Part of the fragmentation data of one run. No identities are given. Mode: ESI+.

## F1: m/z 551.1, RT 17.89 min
346.8 ... 1
373.9 ... 13
374.9 ... 81
487.0 ... 4
488.0 ... 100
503.4 ... 1
504.6 ... 20
551.2 ... 3

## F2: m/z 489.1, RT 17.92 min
346.1 ... 1
347.0 ... 11
348.0 ... 4
373.9 ... 13
374.9 ... 100
375.9 ... 20

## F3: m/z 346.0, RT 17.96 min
121.0 ... 14
148.6 ... 7
149.3 ... 2
161.8 ... 3
163.9 ... 100
164.9 ... 2
168.7 ... 2
170.0 ... 5
182.8 ... 2
189.7 ... 25
218.5 ... 2
312.7 ... 4
314.9 ... 4
317.6 ... 14
327.8 ... 3

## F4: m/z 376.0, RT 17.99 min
164.0 ... 7
165.0 ... 14
165.9 ... 1
346.0 ... 5
346.9 ... 100
347.9 ... 21

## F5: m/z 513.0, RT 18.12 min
151.9 ... 3
222.7 ... 2
226.6 ... 2
263.7 ... 6
272.2 ... 4
299.5 ... 3
326.1 ... 3
326.9 ... 2
345.9 ... 3
347.1 ... 4
373.3 ... 4
382.0 ... 9
396.0 ... 55
397.1 ... 12
400.0 ... 100
402.3 ... 5
406.5 ... 2
412.7 ... 5
413.9 ... 68
415.0 ... 24
417.2 ... 2
421.8 ... 11
422.6 ... 2
425.5 ... 4
429.3 ... 2
432.8 ... 3
436.0 ... 33
437.1 ... 6
439.5 ... 7
451.8 ... 6
453.9 ... 3
467.0 ... 22
468.1 ... 4
495.0 ... 3
507.6 ... 5
513.1 ... 28

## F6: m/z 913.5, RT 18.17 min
433.3 ... 1
478.1 ... 1
532.3 ... 1
575.3 ... 5
576.3 ... 2
593.2 ... 1
594.3 ... 1
655.3 ... 3
656.4 ... 1
689.2 ... 1
690.4 ... 5
691.3 ... 7
728.3 ... 1
770.4 ... 10
771.4 ... 5
798.2 ... 2
799.2 ... 2
815.2 ... 2
816.3 ... 48
817.3 ... 49
852.4 ... 1
869.2 ... 2
870.4 ... 2
885.3 ... 2
886.3 ... 1
895.3 ... 1
913.3 ... 100

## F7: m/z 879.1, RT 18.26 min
269.7 ... 1
382.9 ... 1
412.0 ... 26
654.7 ... 2
684.1 ... 100
688.1 ... 3
847.2 ... 1
851.3 ... 17
861.4 ... 1
879.1 ... 1

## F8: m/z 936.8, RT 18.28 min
327.2 ... 36
494.1 ... 10
606.4 ... 25
615.1 ... 37
628.0 ... 12
649.2 ... 21
707.3 ... 12
710.1 ... 5
712.3 ... 8
716.9 ... 5
731.8 ... 20
774.4 ... 16
778.8 ... 25
785.0 ... 4
800.5 ... 16
810.4 ... 17
818.6 ... 17
823.1 ... 39
834.2 ... 5
878.1 ... 38
890.0 ... 12
891.0 ... 5
898.2 ... 31
904.2 ... 49
905.1 ... 6
909.2 ... 16
917.9 ... 19
918.7 ... 26
935.1 ... 100
936.6 ... 85

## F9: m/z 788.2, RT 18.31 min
227.9 ... 11
288.5 ... 34
440.3 ... 3
443.0 ... 12
513.6 ... 16
527.0 ... 3
588.9 ... 2
633.1 ... 6
635.9 ... 5
666.0 ... 4
672.1 ... 5
673.1 ... 4
675.5 ... 4
685.4 ... 13
686.1 ... 7
692.1 ... 2
700.6 ... 18
701.2 ... 8
717.2 ... 8
724.8 ... 5
732.9 ... 11
742.4 ... 15
748.2 ... 12
752.0 ... 2
756.3 ... 7
758.4 ... 4
760.0 ... 10
769.2 ... 18
771.1 ... 12
788.3 ... 100

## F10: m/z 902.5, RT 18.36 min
606.4 ... 1
707.3 ... 5
708.3 ... 3
733.4 ... 3
734.3 ... 1
751.4 ... 1
752.5 ... 1
774.4 ... 2
775.5 ... 1
804.3 ... 1
805.4 ... 4
806.2 ... 1
818.4 ... 1
820.0 ... 1
821.2 ... 1
873.5 ... 1
874.4 ... 3
875.3 ... 3
902.4 ... 100

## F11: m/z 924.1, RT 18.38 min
337.9 ... 26
355.8 ... 18
437.5 ... 13
461.3 ... 40
504.3 ... 15
519.0 ... 18
624.9 ... 30
639.2 ... 15
669.7 ... 26
687.5 ... 9
730.6 ... 15
751.3 ... 17
754.3 ... 19
763.0 ... 44
765.3 ... 10
776.1 ... 33
776.8 ... 55
778.1 ... 27
779.6 ... 21
782.3 ... 17
787.8 ... 31
790.8 ... 23
791.9 ... 17
795.3 ... 34
796.1 ... 43
802.3 ... 15
822.8 ... 12
831.1 ... 40
836.7 ... 43
855.8 ... 16
856.4 ... 13
859.4 ... 57
890.8 ... 11
892.2 ... 9
905.0 ... 60
924.2 ... 100

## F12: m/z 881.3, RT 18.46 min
382.9 ... 2
383.8 ... 2
412.1 ... 10
413.1 ... 11
461.0 ... 2
655.9 ... 1
683.6 ... 1
684.2 ... 24
685.1 ... 100
686.1 ... 15
689.2 ... 2
836.1 ... 1
852.3 ... 8
853.3 ... 2

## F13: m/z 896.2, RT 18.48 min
270.7 ... 19
419.9 ... 8
539.1 ... 18
541.2 ... 6
547.5 ... 19
575.4 ... 22
648.1 ... 6
663.9 ... 11
740.0 ... 5
742.9 ... 8
776.3 ... 5
783.1 ... 25
800.4 ... 6
804.0 ... 8
806.9 ... 8
823.5 ... 20
839.4 ... 26
849.8 ... 68
851.1 ... 100
865.1 ... 12
876.1 ... 19
877.5 ... 14
878.3 ... 35
879.1 ... 13
896.2 ... 13

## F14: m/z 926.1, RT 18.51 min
500.4 ... 27
583.8 ... 7
588.0 ... 7
601.7 ... 7
653.8 ... 14
708.4 ... 8
718.7 ... 17
724.3 ... 11
739.7 ... 3
763.6 ... 9
792.2 ... 11
806.3 ... 8
812.3 ... 17
829.2 ... 7
840.5 ... 13
852.1 ... 12
854.8 ... 5
857.5 ... 4
867.4 ... 10
880.2 ... 100
893.1 ... 8
907.2 ... 38
908.4 ... 19
926.4 ... 38

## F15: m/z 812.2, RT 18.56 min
238.2 ... 2
261.4 ... 4
264.9 ... 1
292.8 ... 3
358.9 ... 2
444.0 ... 2
472.0 ... 12
487.8 ... 4
491.0 ... 9
526.0 ... 2
529.1 ... 1
531.8 ... 6
547.1 ... 4
556.8 ... 4
573.5 ... 2
584.8 ... 7
591.8 ... 1
603.1 ... 6
651.1 ... 24
680.1 ... 3
699.3 ... 3
701.2 ... 4
702.1 ... 4
725.7 ... 5
754.4 ... 2
755.1 ... 1
766.1 ... 69
767.1 ... 100
777.2 ... 3
780.3 ... 12
784.1 ... 23
785.3 ... 7
792.2 ... 3
794.5 ... 1
795.6 ... 4
812.3 ... 14

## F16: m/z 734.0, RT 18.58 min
279.3 ... 100
314.8 ... 78
339.8 ... 44
344.9 ... 46
352.3 ... 19
412.9 ... 18
419.6 ... 30
422.8 ... 35
452.4 ... 14
522.9 ... 54
527.0 ... 10
535.1 ... 20
572.1 ... 16
598.1 ... 19
603.2 ... 22
620.3 ... 14
640.3 ... 12
675.2 ... 10
687.1 ... 22
715.5 ... 8
734.4 ... 79

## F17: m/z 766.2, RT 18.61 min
282.8 ... 2
294.8 ... 3
302.9 ... 1
330.7 ... 2
339.6 ... 3
407.9 ... 3
415.9 ... 6
417.9 ... 1
443.3 ... 1
443.9 ... 17
484.2 ... 1
500.9 ... 7
519.1 ... 16
533.0 ... 1
558.9 ... 1
576.9 ... 5
586.8 ... 1
604.9 ... 11
648.2 ... 1
666.2 ... 3
722.1 ... 1
738.1 ... 100
748.2 ... 1
766.2 ... 7

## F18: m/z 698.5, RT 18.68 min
246.1 ... 3
291.2 ... 1
295.1 ... 2
360.7 ... 2
430.1 ... 1
531.2 ... 13
560.9 ... 14
562.1 ... 4
577.0 ... 3
585.0 ... 21
616.0 ... 5
639.5 ... 7
651.9 ... 4
660.0 ... 6
670.2 ... 100
682.0 ... 2
698.2 ... 28

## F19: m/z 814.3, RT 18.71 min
288.8 ... 16
326.9 ... 9
375.8 ... 52
441.1 ... 11
444.0 ... 16
455.2 ... 21
472.9 ... 14
488.9 ... 10
496.5 ... 11
505.7 ... 4
522.9 ... 27
529.1 ... 11
575.8 ... 17
589.3 ... 12
619.6 ... 20
629.5 ... 21
634.1 ... 6
676.2 ... 12
677.1 ... 7
678.3 ... 4
714.3 ... 11
728.5 ... 3
739.1 ... 11
743.2 ... 6
748.3 ... 22
767.2 ... 13
768.4 ... 44
769.1 ... 100
786.1 ... 28
790.9 ... 17
795.1 ... 44
795.9 ... 6
796.6 ... 14
814.4 ... 13

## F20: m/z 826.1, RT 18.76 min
302.9 ... 5
395.0 ... 5
528.6 ... 5
540.2 ... 10
553.6 ... 18
581.5 ... 5
587.5 ... 11
606.1 ... 3
632.3 ... 6
653.9 ... 6
664.1 ... 4
710.8 ... 18
713.0 ... 6
723.2 ... 7
751.9 ... 8
754.2 ... 5
755.1 ... 7
775.4 ... 8
780.0 ... 100
781.1 ... 70
793.7 ... 10
797.1 ... 3
798.2 ... 4
806.9 ... 2
808.4 ... 10
816.0 ... 6
826.4 ... 39

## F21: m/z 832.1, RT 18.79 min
246.5 ... 1
324.2 ... 3
508.9 ... 2
562.0 ... 3
663.1 ... 1
675.3 ... 8
707.5 ... 1
734.4 ... 2
735.2 ... 100
736.1 ... 5
772.2 ... 28
773.2 ... 4
832.2 ... 46

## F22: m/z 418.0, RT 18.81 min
135.0 ... 26
144.9 ... 9
145.7 ... 10
149.1 ... 6
162.1 ... 9
172.7 ... 2
181.7 ... 19
193.9 ... 9
199.6 ... 8
218.8 ... 15
225.2 ... 6
230.9 ... 7
244.4 ... 10
257.1 ... 15
273.1 ... 5
282.0 ... 4
291.0 ... 7
303.1 ... 9
315.2 ... 13
335.8 ... 8
358.0 ... 10
370.7 ... 12
372.1 ... 24
388.5 ... 34
390.2 ... 10
400.0 ... 100
403.3 ... 9

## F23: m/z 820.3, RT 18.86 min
663.2 ... 9
692.3 ... 1
706.3 ... 1
723.2 ... 100
724.2 ... 18
760.3 ... 53
761.3 ... 9
820.2 ... 48

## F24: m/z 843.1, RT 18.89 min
311.1 ... 21
370.2 ... 2
479.8 ... 2
513.2 ... 10
514.0 ... 4
528.1 ... 22
551.2 ... 2
561.0 ... 3
575.1 ... 2
587.8 ... 22
611.0 ... 5
613.4 ... 6
661.0 ... 6
663.5 ... 9
678.1 ... 12
706.1 ... 44
730.3 ... 7
739.1 ... 6
754.9 ... 13
769.7 ... 24
796.3 ... 7
797.1 ... 4
799.4 ... 13
803.8 ... 13
808.2 ... 3
824.2 ... 10
825.1 ... 47
826.2 ... 1
843.2 ... 100

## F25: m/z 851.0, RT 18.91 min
274.8 ... 6
333.9 ... 6
379.8 ... 10
391.6 ... 6
412.1 ... 6
444.0 ... 32
471.7 ... 43
529.0 ... 13
554.5 ... 12
594.0 ... 14
601.5 ... 9
610.0 ... 15
627.2 ... 6
640.2 ... 4
653.0 ... 11
659.1 ... 9
661.8 ... 9
667.6 ... 7
668.2 ... 29
669.1 ... 17
671.9 ... 10
691.1 ... 3
700.5 ... 4
706.3 ... 8
714.5 ... 13
720.2 ... 17
722.9 ... 13
737.9 ... 3
766.9 ... 20
792.1 ... 13
793.4 ... 18
805.3 ... 10
815.9 ... 20
823.2 ... 100
833.3 ... 28
851.3 ... 91

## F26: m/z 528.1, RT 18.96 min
396.1 ... 7
397.1 ... 11
414.0 ... 83
415.0 ... 100
418.4 ... 1
422.2 ... 1
429.4 ... 1
431.9 ... 1
434.6 ... 1
435.7 ... 2
436.7 ... 2
448.8 ... 1
451.5 ... 1
453.5 ... 3
454.4 ... 3

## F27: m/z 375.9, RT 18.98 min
164.0 ... 2
165.0 ... 13
165.9 ... 2
346.2 ... 3
346.9 ... 100
348.0 ... 21

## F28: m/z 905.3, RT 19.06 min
267.0 ... 1
272.8 ... 5
294.8 ... 3
311.8 ... 1
338.9 ... 2
370.0 ... 1
387.9 ... 10
409.0 ... 1
441.9 ... 4
452.0 ... 1
453.9 ... 1
470.0 ... 6
516.6 ... 1
539.1 ... 41
540.0 ... 1
567.1 ... 68
568.0 ... 2
611.1 ... 6
664.2 ... 1
682.1 ... 15
683.2 ... 1
726.2 ... 2
730.1 ... 2
805.1 ... 5
861.2 ... 1
877.2 ... 100
878.3 ... 4
887.0 ... 2

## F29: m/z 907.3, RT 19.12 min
272.8 ... 2
273.9 ... 2
296.0 ... 2
313.0 ... 1
339.1 ... 2
388.0 ... 8
388.8 ... 7
441.9 ... 2
443.0 ... 3
469.9 ... 3
471.0 ... 3
517.7 ... 2
539.1 ... 11
540.1 ... 19
541.2 ... 7
567.1 ... 45
568.0 ... 65
569.1 ... 15
612.1 ... 6
613.1 ... 1
682.2 ... 5
683.2 ... 22
684.1 ... 3
715.0 ... 2
727.2 ... 5
731.3 ... 1
791.1 ... 4
806.2 ... 6
809.1 ... 3
810.2 ... 2
877.3 ... 4
878.3 ... 100
879.2 ... 46
888.2 ... 6
889.3 ... 2
905.5 ... 1

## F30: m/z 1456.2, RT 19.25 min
927.4 ... 46
928.4 ... 100
929.5 ... 52
950.3 ... 2
951.2 ... 2
1071.0 ... 1
1071.7 ... 2
1130.1 ... 2
1132.3 ... 1
1133.2 ... 3
1136.0 ... 1
1273.2 ... 3
1274.1 ... 2
1405.2 ... 1
1418.3 ... 1
1437.1 ... 2
1456.4 ... 2

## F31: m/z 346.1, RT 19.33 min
116.8 ... 1
118.4 ... 2
120.9 ... 13
144.7 ... 1
146.7 ... 1
147.6 ... 1
148.9 ... 2
161.8 ... 8
163.0 ... 1
163.9 ... 100
165.0 ... 4
172.8 ... 1
186.8 ... 1
189.8 ... 36
210.0 ... 5
219.6 ... 1
272.2 ... 1
286.6 ... 2
327.9 ... 5
346.1 ... 1

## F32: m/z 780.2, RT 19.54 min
294.8 ... 4
296.9 ... 1
330.9 ... 3
358.8 ... 3
408.0 ... 1
430.0 ... 7
457.9 ... 36
471.8 ... 1
515.0 ... 6
533.0 ... 15
573.1 ... 2
591.0 ... 7
619.1 ... 14
680.2 ... 3
752.1 ... 100
780.3 ... 2

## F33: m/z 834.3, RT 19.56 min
345.9 ... 1
391.9 ... 1
429.2 ... 2
489.1 ... 1
514.2 ... 1
542.2 ... 1
677.3 ... 6
678.5 ... 2
737.3 ... 89
738.3 ... 25
774.3 ... 75
775.3 ... 30
834.2 ... 100

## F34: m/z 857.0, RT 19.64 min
337.3 ... 30
424.3 ... 74
476.6 ... 53
478.3 ... 30
527.0 ... 18
541.7 ... 35
601.2 ... 18
676.4 ... 19
719.8 ... 18
731.7 ... 19
733.5 ... 17
735.2 ... 13
740.9 ... 14
743.0 ... 56
746.2 ... 46
755.8 ... 14
771.5 ... 34
779.6 ... 36
788.1 ... 22
791.3 ... 41
807.1 ... 28
811.2 ... 100
816.1 ... 12
821.3 ... 24
824.1 ... 38
838.3 ... 48
839.0 ... 24
841.3 ... 80

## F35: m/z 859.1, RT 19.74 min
278.9 ... 2
282.0 ... 1
324.9 ... 1
346.8 ... 1
452.6 ... 1
514.1 ... 2
542.1 ... 25
543.0 ... 63
544.1 ... 1
564.8 ... 2
601.9 ... 68
602.9 ... 100
636.1 ... 1
675.7 ... 2
699.1 ... 1
699.9 ... 2
722.4 ... 1
728.1 ... 2
736.9 ... 3
749.9 ... 2
751.3 ... 3
756.9 ... 3
766.7 ... 2
771.0 ... 7
772.3 ... 2
773.7 ... 3
778.4 ... 3
789.8 ... 3
791.2 ... 1
800.6 ... 2
812.2 ... 6
812.9 ... 7
820.8 ... 7
840.3 ... 2
849.9 ... 6

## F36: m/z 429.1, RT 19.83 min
131.0 ... 2
148.5 ... 3
164.0 ... 34
166.8 ... 1
243.8 ... 12
274.8 ... 100
320.3 ... 1
346.9 ... 1
381.6 ... 2
383.9 ... 2
429.1 ... 4

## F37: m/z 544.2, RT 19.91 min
164.0 ... 1
164.9 ... 1
275.8 ... 1
346.0 ... 5
346.9 ... 10
429.0 ... 28
429.9 ... 100
430.9 ... 19

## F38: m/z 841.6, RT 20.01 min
439.7 ... 4
491.8 ... 10
512.2 ... 20
604.4 ... 23
616.1 ... 7
636.2 ... 9
680.1 ... 12
697.1 ... 13
718.4 ... 11
722.8 ... 15
731.9 ... 19
781.1 ... 17
785.4 ... 8
791.0 ... 21
796.2 ... 100
797.6 ... 5
809.1 ... 5
821.7 ... 8
822.9 ... 29
841.2 ... 96

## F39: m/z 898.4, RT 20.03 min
264.8 ... 12
266.7 ... 10
296.0 ... 21
332.8 ... 12
342.8 ... 8
450.9 ... 13
461.0 ... 6
462.9 ... 16
466.6 ... 6
468.1 ... 10
504.2 ... 6
528.9 ... 21
530.6 ... 12
555.4 ... 27
559.8 ... 33
563.1 ... 7
579.1 ... 10
604.8 ... 7
703.7 ... 48
705.1 ... 8
709.1 ... 9
731.0 ... 8
743.0 ... 7
761.3 ... 7
784.0 ... 8
792.1 ... 41
807.8 ... 13
809.8 ... 6
837.2 ... 6
850.9 ... 14
853.2 ... 52
865.3 ... 9
875.5 ... 15
878.5 ... 8
881.1 ... 100
896.8 ... 32

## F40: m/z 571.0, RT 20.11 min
201.8 ... 1
282.8 ... 1
382.0 ... 2
408.0 ... 7
414.0 ... 4
426.0 ... 23
440.0 ... 22
458.0 ... 100
507.0 ... 3
539.0 ... 11
553.0 ... 79

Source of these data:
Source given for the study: six distinct collections of cyanobacteria
MS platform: LCQ Classic
Preparation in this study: Cyanobacterial extracts fractionated into nine fractions by polarity; LC-MS/MS on an LCQ Classic.
Fraction: I
Project: Molecular networking as a dereplication strategy-Figure 3
MassIVE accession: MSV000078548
